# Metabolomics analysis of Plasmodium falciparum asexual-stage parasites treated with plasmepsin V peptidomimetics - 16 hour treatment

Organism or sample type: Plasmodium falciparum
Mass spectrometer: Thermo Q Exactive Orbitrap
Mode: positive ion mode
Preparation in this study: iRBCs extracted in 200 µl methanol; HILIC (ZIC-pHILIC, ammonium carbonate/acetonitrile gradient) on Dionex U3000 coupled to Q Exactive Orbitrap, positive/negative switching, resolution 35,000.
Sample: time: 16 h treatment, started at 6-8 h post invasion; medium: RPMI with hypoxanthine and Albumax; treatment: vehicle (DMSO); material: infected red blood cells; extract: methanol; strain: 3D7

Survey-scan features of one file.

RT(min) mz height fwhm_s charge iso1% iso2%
17.93 180.904 5.5e4 33 - - -
17.93 205.086 4.1e4 4 - - -
17.95 227.138 4.7e4 16 - - -
17.95 227.218 4.3e4 7 - - -
17.95 453.467 3.7e4 8 - - -
17.95 212.134 3.4e4 13 - - -
17.96 218.984 4.1e4 13 - - -
17.98 453.410 6.2e4 21 - - -
18.01 508.002 7.4e4 86 - - -
18.05 142.948 5.3e4 34 - - -
18.06 128.070 3.8e4 17 - - -
18.12 227.131 6.5e4 7 - - -
18.13 168.989 1.1e5 15 - - -
18.13 302.565 5.6e4 14 - - -
18.13 162.076 4.1e4 23 - - -
18.17 186.016 3.5e4 16 - - -
18.18 453.409 6.3e4 15 - - -
18.18 227.199 6.1e4 96 - - -
18.18 190.971 4.8e4 12 - - -
18.18 340.339 3.8e4 12 - - -
18.18 212.116 3.7e4 71 - - -
18.22 198.943 4.0e4 30 - - -
18.23 326.281 3.9e4 11 - - -
18.23 221.117 3.6e4 14 - - -
18.25 268.104 8.4e4 266 - - -
18.25 453.223 6.8e4 5 - - -
18.25 340.293 5.2e4 21 - - -
18.25 212.128 5.1e4 9 - - -
18.25 174.886 5.0e4 30 - - -
18.25 453.429 4.1e4 12 - - -
18.25 113.334 3.4e4 250 - - -
18.27 223.096 1.6e5 415 - - -
18.27 188.115 1.1e5 13 2 24 -
18.30 227.151 4.7e4 26 - - -
18.30 160.097 3.6e4 5 - - -
18.30 815.697 3.4e4 5 - - -
18.32 278.861 3.5e4 15 - - -
18.32 294.835 3.4e4 11 - - -
18.33 212.111 4.8e4 12 - - -
18.33 177.091 4.2e4 44 - - -
18.33 332.257 3.8e4 6 - - -
18.33 375.223 3.8e4 16 - - -
18.35 456.351 6.4e4 238 - - -
18.35 158.912 6.4e4 61 - - -
18.35 180.894 3.5e4 15 - - -
18.38 183.101 3.6e4 7 - - -
18.40 285.742 5.8e4 25 - - -
18.42 340.340 7.3e4 14 - - -
18.42 227.138 5.4e4 18 - - -
18.42 227.219 4.5e4 18 - - -
18.43 387.247 4.5e4 8 - - -
18.43 165.054 4.4e4 29 - - -
18.47 310.008 2.4e5 14 - - -
18.47 314.964 8.1e4 14 - - -
18.47 330.938 6.7e4 15 - - -
18.47 340.293 6.1e4 52 - - -
18.47 292.982 4.8e4 11 - - -
18.47 277.730 3.5e4 17 - - -
18.48 358.071 6.5e4 12 - - -
18.48 148.060 4.1e4 28 - - -
18.48 606.083 3.6e4 14 - - -
18.50 711.143 6.7e4 10 - - -
18.50 733.125 5.6e4 11 1 26 -
18.52 513.979 8.4e4 14 - - -
18.52 383.216 4.3e4 77 - - -
18.52 306.075 3.6e4 15 - - -
18.52 269.194 3.5e4 16 - - -
18.52 633.927 3.3e4 10 - - -
18.53 394.031 2.1e5 15 1 13 12
18.53 327.008 5.1e4 23 - - -
18.55 400.039 6.9e4 16 - - -
18.55 498.005 4.0e4 17 - - -
18.57 453.236 6.2e4 15 - - -
18.57 379.060 4.2e4 10 - - -
18.58 416.012 7.4e4 18 - - -
18.58 340.327 7.3e4 18 - - -
18.60 167.034 1.3e5 293 - - -
18.60 276.196 7.3e4 218 - - -
18.60 193.988 3.8e4 12 - - -
18.60 163.133 3.6e4 14 - - -
18.62 251.164 7.2e4 56 - - -
18.62 212.112 5.0e4 7 - - -
18.62 293.098 4.0e4 20 - - -
18.62 153.957 3.6e4 14 - - -
18.63 212.074 5.2e4 22 - - -
18.63 340.178 5.0e4 13 - - -
18.63 212.128 4.5e4 17 - - -
18.65 294.835 3.6e4 7 - - -
18.67 278.861 4.8e4 16 - - -
18.67 193.143 3.6e4 11 - - -
18.67 203.106 3.6e4 8 - - -
18.68 176.961 1.2e5 26 - - -
18.68 252.977 4.0e4 9 - - -
18.68 312.217 3.9e4 21 - - -
18.68 133.028 3.4e4 6 - - -
18.70 166.050 2.7e5 321 - - -
18.70 227.137 4.5e4 4 - - -
18.70 340.717 4.0e4 28 - - -
18.72 235.117 9.7e4 333 - - -
18.72 142.938 7.2e4 48 - - -
18.72 453.409 6.2e4 21 - - -
18.72 137.983 5.5e4 20 - - -
18.72 132.102 4.3e4 60 - - -
18.72 292.941 4.0e4 16 - - -
18.72 393.311 4.0e4 26 - - -
18.72 241.155 3.8e4 31 - - -
18.77 599.400 4.2e4 21 - - -
18.78 227.214 5.5e4 5 - - -
18.78 285.742 5.4e4 14 - - -
18.78 453.452 5.3e4 5 - - -
18.78 227.129 3.9e4 6 - - -
18.78 340.831 3.9e4 5 - - -
18.80 340.202 5.3e4 12 - - -
18.80 198.943 4.7e4 61 - - -
18.80 453.395 4.7e4 10 - - -
18.80 196.133 3.6e4 24 - - -
18.82 206.654 2.3e5 24 - - -
18.83 218.974 6.0e4 25 - - -
18.87 195.065 5.0e4 50 - - -
18.87 212.060 4.5e4 8 - - -
18.88 239.139 3.6e4 31 - - -
18.90 342.265 4.5e4 12 - - -
18.92 343.306 1.2e5 77 - - -
18.92 351.249 7.0e4 10 - - -
18.92 104.070 6.8e4 136 - - -
19.00 212.074 4.2e4 116 - - -
19.02 424.101 1.2e5 12 1 19 -
19.04 446.084 3.3e4 9 - - -
19.07 497.336 4.0e4 47 - - -
19.09 306.093 7.4e4 14 - - -
19.09 330.073 6.7e4 90 - - -
19.09 452.358 5.9e4 151 - - -
19.14 340.341 6.3e4 12 2 37 -
19.14 453.410 6.1e4 14 - - -
19.14 227.199 5.2e4 25 - - -
19.14 342.265 4.4e4 6 - - -
19.14 212.060 3.6e4 15 - - -
19.14 227.219 3.4e4 15 - - -
19.14 453.468 3.3e4 13 - - -
19.15 340.190 8.0e4 10 2 36 -
19.15 227.137 4.4e4 12 - - -
19.19 97.991 1.0e5 44 - - -
19.20 234.077 9.8e4 127 - - -
19.27 227.212 5.6e4 8 - - -
19.27 212.128 4.3e4 8 - - -
19.27 340.828 4.1e4 6 - - -
19.27 453.257 3.4e4 10 - - -
19.29 331.755 1.2e5 209 - - -
19.29 150.026 5.4e4 45 - - -
19.32 177.055 3.7e4 17 - - -
19.34 212.059 5.3e4 4 - - -
19.36 340.717 3.6e4 17 - - -
19.37 218.984 5.3e4 146 - - -
19.37 128.070 4.3e4 35 - - -
19.39 183.101 3.4e4 8 - - -
19.41 462.349 5.2e4 10 - - -
19.41 226.180 4.9e4 105 - - -
19.41 277.730 3.9e4 6 - - -
19.44 453.409 5.9e4 6 - - -
19.49 158.154 4.4e4 19 - - -
19.51 97.991 1.0e5 20 - - -
19.52 327.008 4.3e4 20 - - -
19.54 285.742 5.7e4 8 - - -
19.54 227.199 5.7e4 50 - - -
19.54 227.137 4.2e4 7 - - -
19.54 144.927 3.9e4 54 - - -
19.54 120.966 3.6e4 5 - - -
19.56 453.236 4.1e4 5 - - -
19.56 213.177 3.9e4 4 - - -
19.57 453.409 6.5e4 16 - - -
19.57 682.517 3.7e4 9 - - -
19.57 156.102 3.4e4 13 - - -
19.62 599.400 4.4e4 85 - - -
19.62 128.953 3.7e4 27 - - -
19.64 312.217 3.4e4 19 - - -
19.71 340.293 6.3e4 32 - - -
19.71 148.039 6.1e4 39 - - -
19.71 183.065 5.2e4 34 - - -
19.71 340.842 4.3e4 7 - - -
19.71 453.395 3.9e4 15 - - -
19.74 173.081 5.2e4 83 - - -
19.76 413.790 8.4e4 119 - - -
19.76 221.117 3.6e4 11 - - -
19.81 299.712 3.8e4 17 - - -
19.81 277.730 3.8e4 20 - - -
19.81 453.222 3.4e4 8 - - -
19.83 302.565 6.8e4 22 - - -
19.83 340.180 6.3e4 8 - - -
19.83 340.326 5.1e4 10 2 49 -
19.83 453.429 3.9e4 13 - - -
19.83 682.517 3.6e4 15 - - -
19.84 100.112 1.0e5 153 - - -
19.84 175.119 8.8e4 141 - - -
19.84 340.191 7.3e4 9 - - -
19.84 340.315 6.7e4 9 2 44 -
19.84 218.110 5.0e4 50 - - -
19.84 85.064 4.5e4 380 - - -
19.84 145.097 3.5e4 16 - - -
19.86 227.151 5.4e4 102 - - -
19.86 227.156 3.7e4 9 - - -
19.86 227.132 3.6e4 8 - - -
19.86 194.084 3.5e4 6 - - -
19.88 178.903 3.4e4 12 - - -
19.89 227.218 5.2e4 16 - - -
19.89 351.249 5.2e4 6 - - -
19.89 212.134 3.7e4 18 - - -
19.93 130.050 3.6e4 39 - - -
19.93 332.257 3.5e4 9 - - -
19.93 212.079 3.4e4 20 - - -
19.96 142.948 6.6e4 108 - - -
19.96 342.265 5.9e4 27 - - -
19.96 340.170 3.9e4 13 - - -
19.98 285.241 1.4e5 210 - - -
19.98 453.463 4.4e4 13 - - -
19.98 340.838 3.6e4 16 - - -
20.01 340.314 5.5e4 8 - - -
20.01 453.428 3.8e4 4 - - -
20.03 178.903 3.6e4 5 - - -
20.04 227.138 4.5e4 16 - - -
20.04 302.898 3.9e4 26 - - -
20.06 349.766 8.2e4 70 - - -
20.08 340.302 9.2e4 300 - - -
20.08 373.233 7.9e4 186 - - -
20.08 340.203 6.7e4 28 - - -
20.08 194.084 3.6e4 12 - - -
20.08 196.133 3.4e4 8 - - -
20.09 300.203 8.3e4 40 - - -
20.09 239.127 6.2e4 199 - - -
20.09 340.717 4.3e4 24 - - -
20.09 120.966 3.9e4 11 - - -
20.11 462.849 3.6e4 42 - - -
20.14 392.287 6.1e4 296 - - -
20.14 453.222 3.8e4 5 - - -
20.16 205.154 9.1e4 24 - - -
20.20 300.706 3.7e4 33 - - -
20.21 97.991 1.4e5 50 - - -
20.21 462.348 5.7e4 22 - - -
20.31 252.144 1.1e5 356 - - -
20.35 214.647 6.4e4 13 - - -
20.35 453.409 5.5e4 10 - - -
20.35 340.203 4.3e4 13 - - -
20.38 120.966 3.9e4 4 - - -
20.41 227.152 3.7e4 48 - - -
20.43 340.191 6.7e4 11 - - -
20.46 453.409 5.3e4 6 - - -
20.48 340.293 5.4e4 23 - - -
20.50 185.630 6.2e4 10 - - -
20.50 362.985 6.1e4 45 - - -
20.51 217.950 3.9e4 66 - - -
20.55 453.464 4.5e4 13 - - -
20.55 212.133 3.4e4 7 - - -
20.57 322.992 4.2e4 36 - - -
20.60 212.087 4.7e4 4 - - -
20.62 185.128 2.1e5 17 - - -
20.62 195.968 3.7e4 34 - - -
20.63 341.002 7.5e4 58 - - -
20.63 177.957 4.8e4 54 - - -
20.63 123.040 4.8e4 43 - - -
20.65 359.254 4.9e4 14 - - -
20.68 453.409 4.4e4 22 - - -
20.68 322.076 4.2e4 4 - - -
20.72 165.054 3.8e4 28 - - -
20.73 326.280 3.5e4 10 - - -
20.87 340.203 4.6e4 29 - - -
20.90 340.315 4.0e4 15 - - -
20.94 162.929 6.9e4 142 - - -
20.94 177.091 3.7e4 66 - - -
21.02 340.191 7.1e4 18 - - -
21.09 265.111 1.9e5 47 - - -
21.11 453.238 3.9e4 18 - - -
21.12 340.339 8.2e4 15 2 47 -
21.12 175.144 7.0e4 12 - - -
21.12 160.181 5.5e4 126 - - -
21.12 212.134 3.4e4 15 - - -
21.17 340.293 3.9e4 12 - - -
21.24 298.187 9.4e4 14 1 7 -
21.24 146.165 5.2e4 128 - - -
21.24 137.984 3.8e4 103 - - -
21.26 203.150 5.1e4 17 - - -
21.26 340.315 3.7e4 12 2 49 -
21.29 340.340 6.3e4 5 2 50 -
21.29 96.957 4.7e4 96 - - -
21.29 453.469 3.4e4 8 - - -
21.34 340.325 3.6e4 5 - - -
21.48 340.293 3.5e4 24 - - -
21.53 123.594 8.7e4 8 - - -
21.55 229.154 4.0e4 10 - - -
21.72 97.991 1.7e5 253 - - -
21.72 139.018 1.0e5 462 - - -
21.89 354.925 5.1e4 11 - - -
21.91 337.899 1.1e5 12 - - -
21.98 230.081 4.5e4 15 - - -
22.00 211.036 3.9e4 16 - - -
22.00 171.053 3.4e4 12 - - -
22.01 155.079 1.2e5 16 1 5 -
22.03 212.072 6.1e4 16 - - -
22.05 247.166 4.6e4 114 - - -
22.07 177.087 3.9e4 11 - - -
22.08 274.959 7.5e4 12 - - -
22.10 262.888 6.0e4 13 - - -
22.25 498.401 7.4e4 97 1 33 -
22.48 266.966 4.6e4 123 - - -
22.63 130.086 2.9e5 15 1 6 -
22.65 169.095 1.3e5 18 - - -
22.65 226.086 6.2e4 18 - - -
22.67 244.097 4.0e4 17 - - -
22.68 225.052 4.5e4 21 - - -
22.70 100.112 4.8e4 64 - - -
22.80 272.233 4.8e4 125 1 24 -
24.01 175.103 5.4e4 23 - - -
24.01 175.131 3.4e4 23 - - -
24.02 197.101 5.1e4 21 - - -
24.02 254.092 4.4e4 23 - - -
24.11 176.116 8.2e4 25 - - -
24.14 175.145 5.7e4 13 - - -
24.14 175.089 4.7e4 8 - - -
24.16 257.152 5.6e4 248 - - -
24.18 175.098 3.6e4 14 - - -
24.66 211.108 4.1e4 177 - - -
24.83 97.991 1.5e5 14 - - -
25.88 97.991 1.4e5 133 - - -
25.98 212.087 4.9e4 8 - - -
26.24 159.117 3.3e4 179 - - -
26.34 212.061 3.3e4 10 - - -
26.45 177.091 5.4e4 284 - - -
26.77 130.933 5.2e4 191 - - -
26.91 321.939 4.0e4 151 - - -
27.15 97.991 1.3e5 14 - - -
27.15 96.957 3.6e4 23 - - -
27.17 137.984 3.5e4 20 - - -
27.20 236.897 4.6e4 16 - - -
27.22 302.868 4.5e4 13 - - -
27.25 175.119 3.5e4 24 - - -
27.27 162.929 1.5e5 19 - - -
27.29 474.804 3.4e4 14 - - -
27.31 268.893 1.9e5 14 1 3 -
27.31 202.921 1.7e5 18 - - -
27.31 434.812 4.0e4 9 - - -
27.34 352.875 5.5e4 12 - - -
27.34 334.864 3.9e4 12 - - -
27.36 374.857 1.2e5 12 - - -
27.36 308.885 1.2e5 12 - - -
27.36 414.849 5.6e4 10 - - -
27.36 546.793 4.8e4 10 - - -
27.36 358.893 3.3e4 7 - - -
27.38 252.928 5.4e4 18 - - -
27.38 694.847 4.2e4 12 - - -
27.38 440.829 4.2e4 13 - - -
27.38 480.820 4.1e4 9 - - -
27.38 610.863 3.9e4 11 - - -
27.39 358.917 5.3e4 11 - - -
27.41 340.246 1.4e5 4 - - -
27.43 277.179 6.8e4 15 - - -
27.43 203.106 5.6e4 10 - - -
27.44 312.217 9.6e4 12 - - -
27.44 212.128 4.8e4 14 - - -
27.44 212.056 4.4e4 5 - - -
27.46 183.065 1.2e5 11 1 9 -
27.46 300.265 3.3e4 6 - - -
27.48 239.127 1.8e5 20 - - -
27.48 415.246 4.9e4 7 - - -
27.48 459.271 4.3e4 8 - - -
27.49 413.790 9.2e4 6 - - -
27.49 165.055 9.1e4 11 - - -
27.49 351.585 9.0e4 6 - - -
27.49 259.190 6.2e4 7 - - -
27.49 238.143 3.6e4 8 - - -
27.51 382.779 4.7e4 5 - - -
27.51 503.296 4.4e4 7 - - -
27.53 526.373 1.9e5 10 1 26 -
27.53 362.788 1.1e5 9 - - -
27.53 412.795 1.1e5 10 - - -
27.53 167.034 8.7e4 10 - - -
27.53 262.237 7.5e4 7 - - -
27.53 273.236 7.3e4 10 - - -
27.53 247.226 6.1e4 13 - - -
27.53 286.958 5.8e4 13 - - -
27.53 264.253 5.7e4 10 - - -
27.53 231.250 4.9e4 11 - - -
27.53 225.148 4.5e4 14 - - -
27.54 294.206 2.0e5 20 1 16 -
27.54 324.216 1.8e5 10 - - -
27.54 251.164 1.3e5 103 - - -
27.54 394.313 1.3e5 9 - - -
27.54 413.288 1.2e5 10 - - -
27.54 242.175 1.1e5 8 - - -
27.54 200.173 8.7e4 10 - - -
27.54 244.190 7.8e4 7 - - -
27.54 224.100 6.4e4 10 - - -
27.54 135.101 4.0e4 8 - - -
27.54 128.107 4.0e4 7 - - -
27.54 181.122 3.6e4 8 - - -
27.54 234.206 3.4e4 10 - - -
27.54 159.112 3.4e4 5 - - -
27.56 432.884 1.5e5 7 - - -
27.56 397.284 9.6e4 5 - - -
27.56 235.169 7.3e4 11 - - -
27.56 159.157 4.0e4 7 - - -
27.57 161.096 1.9e5 50 - - -
27.57 209.190 1.3e5 10 - - -
